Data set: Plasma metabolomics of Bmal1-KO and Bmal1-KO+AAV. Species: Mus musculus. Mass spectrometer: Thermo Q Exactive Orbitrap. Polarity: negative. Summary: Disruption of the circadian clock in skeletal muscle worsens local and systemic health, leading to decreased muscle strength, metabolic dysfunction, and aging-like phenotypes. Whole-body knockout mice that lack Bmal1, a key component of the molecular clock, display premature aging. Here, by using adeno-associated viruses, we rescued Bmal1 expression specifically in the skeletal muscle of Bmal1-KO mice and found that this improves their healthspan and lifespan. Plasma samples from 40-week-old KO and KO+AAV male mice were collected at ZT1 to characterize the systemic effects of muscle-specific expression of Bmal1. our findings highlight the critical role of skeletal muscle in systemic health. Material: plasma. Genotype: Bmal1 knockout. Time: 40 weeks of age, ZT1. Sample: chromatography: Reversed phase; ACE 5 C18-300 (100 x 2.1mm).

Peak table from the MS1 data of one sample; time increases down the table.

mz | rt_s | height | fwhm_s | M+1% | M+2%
195.051 | 469 | 3.6e5 | 1 | - | -
343.994 | 469 | 3.2e5 | 1 | 27 | -
136.910 | 469 | 3.1e5 | 1 | - | -
231.931 | 469 | 3.1e5 | 1 | 9 | -
92.927 | 469 | 3.1e5 | 1 | - | -
128.878 | 469 | 3.1e5 | 1 | - | -
188.986 | 469 | 2.8e5 | 1 | - | -
215.067 | 469 | 2.7e5 | 1 | - | -
514.284 | 469 | 2.4e5 | 1 | - | -
277.014 | 469 | 2.2e5 | 1 | - | -
280.118 | 469 | 2.2e5 | 1 | - | -
352.031 | 469 | 2.2e5 | 1 | - | -
290.062 | 469 | 2.1e5 | 2 | 11 | -
342.075 | 469 | 2.1e5 | 3 | 17 | -
225.062 | 469 | 2.0e5 | 3 | - | -
94.925 | 469 | 2.0e5 | 1 | - | -
104.953 | 469 | 2.0e5 | 2 | - | -
132.868 | 469 | 2.0e5 | 1 | - | -
177.040 | 469 | 2.0e5 | 1 | - | -
134.865 | 469 | 1.9e5 | 1 | - | -
135.030 | 469 | 1.8e5 | 1 | - | -
182.896 | 469 | 1.8e5 | 1 | - | -
512.268 | 469 | 1.5e5 | 1 | - | -
119.035 | 469 | 1.5e5 | 1 | - | -
329.028 | 469 | 1.5e5 | 1 | - | -
158.847 | 469 | 1.4e5 | 1 | - | -
187.942 | 469 | 1.3e5 | 1 | - | -
138.907 | 469 | 1.3e5 | 1 | - | -
165.040 | 469 | 1.1e5 | 1 | - | -
102.948 | 469 | 1.0e5 | 2 | - | -
190.051 | 469 | 1.0e5 | 1 | - | -
490.132 | 469 | 9.8e4 | 1 | - | -
280.033 | 469 | 9.8e4 | 1 | - | -
105.019 | 469 | 9.4e4 | 1 | - | -
293.050 | 469 | 9.4e4 | 2 | - | -
339.057 | 469 | 4.0e5 | 2 | 14 | -
128.959 | 469 | 1.4e5 | 10 | - | -
324.071 | 469 | 1.3e5 | 3 | - | -
269.087 | 469 | 9.6e4 | 1 | - | -
209.056 | 470 | 1.5e5 | 3 | 11 | -
